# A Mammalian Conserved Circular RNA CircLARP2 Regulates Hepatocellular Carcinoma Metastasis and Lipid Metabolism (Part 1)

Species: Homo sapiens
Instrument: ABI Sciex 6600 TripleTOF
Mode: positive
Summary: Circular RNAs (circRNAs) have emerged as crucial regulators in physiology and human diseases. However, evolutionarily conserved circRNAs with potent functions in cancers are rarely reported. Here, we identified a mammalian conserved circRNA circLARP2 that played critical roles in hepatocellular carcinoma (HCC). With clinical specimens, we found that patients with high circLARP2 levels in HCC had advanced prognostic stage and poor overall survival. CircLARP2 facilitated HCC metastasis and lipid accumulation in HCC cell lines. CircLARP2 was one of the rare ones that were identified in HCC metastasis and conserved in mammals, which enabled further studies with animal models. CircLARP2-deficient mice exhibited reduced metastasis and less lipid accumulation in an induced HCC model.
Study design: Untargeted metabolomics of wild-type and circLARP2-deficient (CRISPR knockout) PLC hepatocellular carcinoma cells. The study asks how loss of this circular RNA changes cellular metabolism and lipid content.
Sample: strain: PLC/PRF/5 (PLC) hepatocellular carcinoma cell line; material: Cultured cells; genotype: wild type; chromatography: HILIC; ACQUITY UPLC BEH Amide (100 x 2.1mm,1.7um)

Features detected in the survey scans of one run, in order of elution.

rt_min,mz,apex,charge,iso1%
13.35,1194.8556,1.9e6,1,89
13.37,1222.8863,3.1e6,1,69
13.37,1215.7845,2.5e6,1,83
13.37,631.5264,2.1e6,1,51
13.39,1162.8164,6.8e6,1,77
13.39,1184.7992,5.4e6,1,70
13.39,658.6486,2.7e6,1,58
13.39,1144.8066,2.4e6,1,66
13.39,657.5419,2.3e6,-,-
13.40,644.5942,3.2e6,1,45
13.40,798.6333,2.8e6,1,63
13.40,782.6049,1.2e6,1,51
13.42,622.6122,9.0e6,1,47
13.43,652.6238,1.3e6,1,48
13.45,596.5966,1.2e7,1,42
13.45,1181.8590,8.8e6,1,69
13.45,812.6961,6.7e6,-,-
13.45,614.6224,6.2e6,1,54
13.45,1153.8281,4.1e6,1,64
13.45,904.7148,2.0e6,1,46
13.45,924.7430,1.9e6,1,80
13.45,1227.7725,1.3e6,-,-
13.45,831.6981,1.3e6,-,-
13.47,650.6433,9.8e6,1,48
13.47,956.7381,7.5e6,1,60
13.47,834.6768,7.3e6,1,52
13.47,944.7084,4.3e6,1,73
13.47,794.6850,4.2e6,1,67
13.47,593.5969,3.2e6,1,45
13.47,578.5861,2.8e6,1,42
13.47,618.5786,2.4e6,1,42
13.47,1220.7535,1.5e6,1,77
13.48,828.6808,8.9e6,1,55
13.48,1174.7567,6.4e6,1,65
13.48,655.5650,1.4e6,-,-
13.48,1155.7717,1.3e6,2,137
13.50,878.6981,1.2e7,1,56
13.50,666.6381,6.3e6,1,51
13.51,852.6826,2.0e7,1,58
13.51,808.6614,6.1e6,1,54
13.51,972.7397,5.1e6,1,60
13.51,824.6462,5.0e6,1,47
13.51,786.6805,3.7e6,-,-
13.51,677.5466,3.4e6,1,52
13.51,874.6644,1.9e6,1,65
13.51,1226.7684,1.7e6,-,-
13.51,606.6174,1.7e6,1,50
13.51,860.2726,1.6e6,-,-
13.51,861.2756,1.5e6,1,83
13.53,832.2389,1.6e7,1,85
13.53,688.6202,4.4e6,1,45
13.53,678.6498,1.7e6,-,-
13.54,648.6278,7.9e6,1,47
13.56,634.6122,2.1e7,1,47
13.56,598.5911,7.8e6,1,48
13.56,918.6932,4.4e6,1,62
13.56,672.5669,2.5e6,1,58
13.56,1290.2002,2.0e6,1,95
13.56,640.6223,1.9e6,1,45
13.58,669.5418,5.4e6,1,51
13.58,847.6809,4.8e6,-,-
13.58,806.6851,4.4e6,1,53
13.58,250.2525,3.2e6,1,19
13.58,679.5600,1.4e6,1,45
13.59,824.6901,2.4e6,1,68
13.59,644.6320,1.9e6,1,45
13.61,732.5888,2.1e6,1,50
13.63,630.5785,1.4e7,1,43
13.63,608.5966,7.4e6,1,46
13.63,780.5866,3.9e6,1,49
13.63,848.6870,3.5e6,-,-
13.63,572.5757,3.4e6,1,46
13.63,802.5719,1.4e6,1,49
13.66,624.6279,2.0e7,1,45
13.66,1000.7645,9.3e6,1,63
13.66,1022.7463,7.3e6,1,66
13.66,658.6485,5.4e6,1,53
13.66,982.7537,5.1e6,1,58
13.66,836.6358,3.5e6,1,43
13.66,660.6276,1.6e6,1,43
13.66,617.5841,1.4e6,-,-
13.67,618.6170,1.6e7,1,46
13.67,668.6539,7.6e6,1,48
13.67,830.7084,7.0e6,1,58
13.67,642.6175,4.8e6,1,53
13.67,808.6196,2.8e6,1,58
13.67,600.6067,2.3e6,1,44
13.67,682.6100,2.2e6,1,55
13.67,1283.9585,1.3e6,1,73
13.69,653.4740,1.4e7,1,49
13.69,676.5498,1.4e7,1,48
13.69,1208.0002,2.4e6,1,77
13.69,669.4479,1.8e6,1,36
13.69,1234.0162,1.2e6,1,112
13.70,631.4920,1.6e7,1,38
13.70,601.5161,1.8e6,1,45
13.70,1064.7181,1.6e6,1,57
13.70,890.6978,1.6e6,1,51
13.70,1058.7008,1.6e6,1,77
13.71,577.5160,1.2e7,1,40
13.71,803.7017,9.7e6,1,54
13.71,1019.8062,5.9e6,1,62
13.71,1012.7044,3.6e6,1,56
13.71,393.2263,1.9e6,1,23
13.71,1250.0055,1.8e6,-,-
13.71,1158.0575,1.2e6,1,83
13.73,264.2681,1.7e7,1,25
13.73,262.2525,1.7e6,-,-
13.75,603.5313,1.5e7,1,35
13.75,614.6224,1.4e7,1,41
13.75,650.6430,1.1e7,1,52
13.75,313.2730,1.1e7,1,18
13.75,617.6056,1.0e7,-,-
13.75,634.6116,8.7e6,1,41
13.75,341.3045,5.9e6,-,-
13.75,563.5388,4.3e6,-,-
13.75,537.5233,3.1e6,1,29
13.75,812.6964,2.3e6,-,-
13.75,602.6217,2.0e6,-,-
13.75,1027.6592,1.6e6,-,-
13.76,818.6616,7.7e6,1,59
13.76,794.6846,5.2e6,1,57
13.76,645.5407,4.9e6,1,45
13.76,1216.0633,4.6e6,1,87
13.76,614.5717,4.3e6,1,45
13.76,1174.0544,2.3e6,1,108
13.76,1200.0673,2.1e6,1,91
13.76,555.5344,1.9e6,-,-
13.77,863.6951,9.6e6,1,60
13.77,892.6744,9.6e6,1,52
13.77,784.6206,9.3e6,1,42
13.77,920.7082,7.6e6,1,57
13.77,1150.8192,4.5e6,1,66
13.77,635.4988,3.9e6,1,35
13.77,866.6604,3.3e6,1,71
13.77,946.7222,1.6e6,-,-
13.77,646.6480,1.4e6,-,-
13.79,814.6743,3.4e6,-,-
13.79,1789.4393,2.1e6,-,-
13.80,778.6072,4.7e6,1,75
13.80,1434.2152,4.4e6,1,95
13.80,1686.3879,3.0e6,-,-
13.80,1656.3991,2.6e6,-,-
13.80,760.6169,2.5e6,-,-
13.80,874.6516,2.3e6,-,-
13.82,797.6891,1.3e7,-,-
13.82,914.6168,5.0e6,1,60
13.82,1138.8157,4.6e6,1,61
13.82,835.1739,3.8e6,-,-
13.82,843.1587,3.5e6,2,63
13.82,652.6560,2.9e6,-,-
13.82,868.6686,2.0e6,-,-
13.82,367.3200,1.9e6,-,-
13.82,784.5810,1.2e6,-,-
13.83,226.1197,1.4e6,-,-
13.84,842.1560,3.8e6,-,-
13.84,1649.8644,2.8e6,-,-
13.84,631.5639,2.7e6,1,65
13.84,1685.3811,2.6e6,-,-
13.84,1650.3668,2.2e6,-,-
13.86,853.6530,1.8e7,1,56
13.86,1652.3724,1.1e7,1,133
13.86,894.6939,6.6e6,1,63
13.86,1652.8745,6.2e6,2,233
13.86,605.5500,4.4e6,1,45
13.86,1641.3793,3.1e6,2,186
13.86,640.5854,2.4e6,-,-
13.86,379.0127,1.6e6,-,-
13.88,1234.5329,4.1e6,2,85
13.88,666.6034,2.9e6,-,-
13.88,1242.0152,2.3e6,2,181
13.88,1660.3713,2.2e6,-,-
13.89,1245.0253,8.5e6,2,139
13.89,339.2888,3.7e6,-,-
13.89,1655.3831,2.7e6,-,-
13.89,790.6669,2.6e6,1,61
13.89,838.1840,1.9e6,-,-
13.89,708.5102,1.7e6,-,-
13.89,879.6998,1.5e6,-,-
13.89,1276.0123,1.3e6,2,157
13.91,810.6780,2.1e6,1,71
13.91,1461.2351,1.5e6,-,-
13.91,869.1677,1.4e6,-,-
13.93,618.6179,1.8e6,-,-
13.93,867.6600,1.8e6,-,-
13.93,646.5450,1.8e6,-,-
13.93,814.6866,1.8e6,-,-
13.93,1279.0186,1.3e6,2,117
13.94,603.5315,7.8e6,1,42
13.94,636.6280,6.1e6,1,37
13.94,905.6669,5.0e6,1,53
13.94,671.5581,3.7e6,1,50
13.94,629.5474,2.3e6,-,-
13.94,899.6525,2.3e6,1,64
13.94,658.6095,1.8e6,1,55
13.94,850.6718,1.6e6,-,-
13.94,1132.8083,1.4e6,-,-
13.96,1172.7993,2.9e6,1,74
13.96,1151.8210,2.8e6,1,32
13.96,855.7020,1.9e6,-,-
13.96,782.5661,1.8e6,1,43
13.99,610.6125,3.1e6,1,41
13.99,634.6114,1.3e6,1,47
14.01,580.6021,1.4e6,1,33
14.02,866.6993,1.6e6,1,44
14.04,988.7643,5.8e6,1,58
14.04,1010.7463,3.1e6,1,65
14.04,1341.3075,1.4e6,1,97
14.04,773.6546,1.4e6,-,-
14.04,850.6256,1.3e6,-,-
14.05,1296.2485,1.0e7,1,106
14.05,828.6457,8.4e6,1,52
14.05,970.7537,3.0e6,1,58
14.05,646.6476,2.9e6,1,58
14.05,687.6272,2.4e6,1,56
14.07,282.2786,1.2e7,1,19
14.07,686.5837,9.0e6,1,54
14.07,998.7459,3.6e6,1,70
14.07,732.5844,1.9e6,1,59
14.07,878.6607,1.9e6,1,61
14.07,266.2836,1.5e6,-,-
14.09,820.7006,1.4e7,1,62
14.09,860.6932,9.5e6,1,61
14.09,693.6882,8.8e6,1,52
14.09,600.6066,8.8e6,1,48
14.09,838.7165,8.0e6,1,52
14.09,976.7645,7.9e6,1,59
14.09,749.7476,7.3e6,1,68
14.09,658.6487,6.8e6,1,48
14.09,735.7316,6.3e6,1,44
14.09,652.6593,5.9e6,1,64
14.09,721.7171,5.4e6,1,49
14.09,692.6648,4.3e6,-,-
14.09,252.2680,2.8e6,-,-
14.09,1389.8948,1.2e6,1,77
14.10,802.6302,9.6e6,1,43
14.10,661.6115,3.7e6,1,40
14.10,1367.9120,2.0e6,1,71
14.11,1292.2154,1.3e7,1,100
14.11,1270.2323,5.0e6,1,83
14.13,1482.2988,4.7e6,1,110
14.13,574.5918,2.9e6,1,53
14.13,660.5671,1.7e6,1,65
14.15,586.5912,2.0e7,1,43
14.15,852.6463,1.4e7,1,61
14.15,1266.1995,9.5e6,1,83
14.15,711.6280,4.1e6,1,43
14.15,636.6265,3.7e6,1,38
14.15,1244.2177,3.3e6,1,91
14.15,635.6432,2.9e6,-,-
14.15,844.7312,2.0e6,-,-
14.15,1434.3011,1.8e6,1,69
14.15,723.7312,1.7e6,1,46
14.16,857.7539,9.0e6,1,61
14.16,1456.2831,8.4e6,1,98
14.16,1624.3862,5.7e6,1,101
14.16,666.6493,2.9e6,-,-
14.16,602.6225,2.4e6,1,55
14.16,772.6197,2.2e6,-,-
14.16,913.8157,1.7e6,1,53
14.16,709.7167,1.2e6,-,-
14.18,651.6466,7.9e6,-,-
14.18,667.6717,3.3e6,1,49
14.18,236.2368,2.8e6,-,-
14.19,1646.3678,2.0e7,1,98
14.19,656.6327,8.1e6,1,48
14.19,904.7133,2.9e6,1,67
14.19,896.6495,2.3e6,1,48
14.19,856.7376,1.8e6,-,-
14.19,865.6073,1.7e6,1,61
14.19,368.3880,1.4e6,-,-
14.21,850.6519,1.1e7,1,56
14.21,646.6480,3.4e6,1,46
14.21,880.7134,2.7e6,1,60
14.21,674.6431,2.5e6,1,48
14.21,696.6251,1.6e6,-,-
14.22,854.6982,9.5e6,1,51
14.22,884.7089,7.3e6,1,53
14.22,988.7640,6.4e6,1,59
14.22,1484.3067,3.1e6,-,-
14.22,970.7538,2.8e6,1,70
14.22,922.7245,1.3e6,1,71
14.25,839.6952,6.8e6,1,58
14.25,1010.7465,3.2e6,1,63
14.25,838.6823,1.7e6,-,-
14.27,262.2524,1.3e7,1,18
14.27,1318.2312,1.3e7,1,90
14.27,613.6100,6.0e6,-,-
14.27,686.5835,5.3e6,1,48
14.27,280.2630,1.8e6,1,20
14.27,721.7170,1.4e6,1,55
14.27,1296.2473,1.4e6,-,-
14.29,692.6650,3.0e6,-,-
14.29,749.7476,2.3e6,-,-
14.29,694.6908,1.8e6,-,-
14.30,828.6826,1.1e7,-,-
14.30,906.2577,7.6e6,1,83
14.32,858.6925,3.5e6,1,52
14.35,851.6980,6.7e6,1,52
14.39,573.8994,1.9e6,1,16
14.41,1186.8151,4.7e6,1,69
14.42,672.6254,1.4e7,1,45
14.42,1164.8334,4.0e6,1,73
14.42,856.7127,3.0e6,1,56
14.42,660.6642,1.7e6,1,48
14.42,1146.8230,1.4e6,1,78
14.42,688.5994,1.3e6,1,44
14.42,826.6650,1.3e6,1,44
14.44,804.6827,7.6e6,1,54
14.47,848.6936,1.1e7,1,57
14.47,808.7012,5.3e6,1,55
14.47,826.7116,4.0e6,1,54
14.49,624.6280,1.9e7,1,46
14.49,830.6971,1.2e7,1,57
14.49,646.6099,7.1e6,1,46
14.49,652.6552,4.4e6,1,41
14.49,606.6175,4.1e6,1,50
14.49,634.6467,1.4e6,1,43
14.51,836.6940,8.9e6,1,52
14.51,814.7148,3.5e6,-,-
14.52,852.6769,1.9e6,1,52
14.54,880.7147,1.5e6,1,65
14.56,644.6331,1.9e7,1,48
14.56,684.6258,1.2e7,1,43
14.56,662.6438,6.1e6,1,49
14.56,626.6223,1.3e6,1,54
14.59,690.6362,1.9e6,1,47
14.61,668.6543,4.2e6,1,46
14.63,264.2681,9.1e6,1,20
14.63,808.7011,8.2e6,1,51
14.63,674.5835,4.3e6,1,49
14.63,786.6363,4.2e6,1,45
14.63,646.6461,4.2e6,1,49
14.63,800.6881,2.4e6,1,63
14.63,737.7476,1.4e6,1,76
14.63,588.6070,1.4e6,1,43
14.64,848.6936,1.2e7,1,56
14.64,600.6068,1.2e7,1,46
14.64,1294.2314,8.0e6,1,88
14.64,826.7113,5.2e6,1,53
14.64,250.2525,2.3e6,1,21
14.64,680.6648,2.1e6,1,25
14.64,681.6851,1.7e6,1,48
14.68,984.7697,3.0e6,1,70
14.70,1024.7620,7.0e6,1,61
14.70,1002.7800,6.3e6,1,62
14.70,660.6643,3.2e6,1,52
14.71,920.7064,2.9e6,1,55
14.73,624.6279,2.8e6,1,45
14.76,605.5473,9.7e6,1,47
14.76,846.6935,7.6e6,1,54
14.76,673.5734,4.4e6,-,-
14.76,1230.1162,3.1e6,1,82
14.76,645.6369,2.8e6,-,-
14.76,565.5545,2.5e6,1,45
14.76,670.6346,2.2e6,1,49
14.76,662.6436,2.1e6,-,-
14.78,341.3046,9.2e6,1,21
14.78,663.5314,5.2e6,1,41
14.78,894.6906,4.7e6,1,57
14.78,1272.1267,4.5e6,1,92
14.78,642.6019,4.0e6,1,43
14.78,715.5425,1.2e6,1,55
14.82,694.6336,1.6e6,1,46
14.82,922.7222,1.6e6,1,44
14.82,659.5937,1.4e6,1,60
14.83,699.5889,6.4e6,1,48
14.83,865.7125,4.8e6,1,58
14.87,631.5628,3.0e6,1,47
14.87,752.6908,2.0e6,1,56
14.87,726.6749,1.2e6,1,62
14.88,482.9534,3.7e6,2,69
14.88,939.7880,2.6e6,1,67
14.88,964.8993,2.2e6,1,70
14.88,725.6047,1.4e6,1,44
14.93,657.5791,1.5e6,-,-
14.95,656.6307,2.7e6,1,44
14.95,689.5817,1.3e6,1,48
14.99,638.6437,5.6e6,1,47
14.99,660.6256,2.3e6,1,46
14.99,620.6333,1.9e6,1,44
14.99,288.9215,1.4e6,-,-
15.00,608.6332,8.8e6,1,44
15.02,698.6411,1.4e7,1,48
15.02,980.2768,3.2e6,1,89
15.02,714.6152,1.5e6,1,38
15.04,676.6594,8.6e6,1,48
15.06,689.6427,3.0e6,1,56
15.06,1348.2771,2.8e6,1,83
15.06,640.6375,1.8e6,1,50
15.06,852.6437,1.7e6,1,62
15.07,862.7088,1.4e7,1,54
15.07,830.6614,8.9e6,1,61
15.09,292.2993,1.4e6,-,-
15.11,822.7162,1.6e7,1,54
15.11,840.7267,1.2e7,1,53
15.11,688.5990,9.4e6,1,43
15.11,695.7042,7.8e6,1,50
15.11,751.7632,7.7e6,1,59
15.11,660.6621,7.6e6,1,49
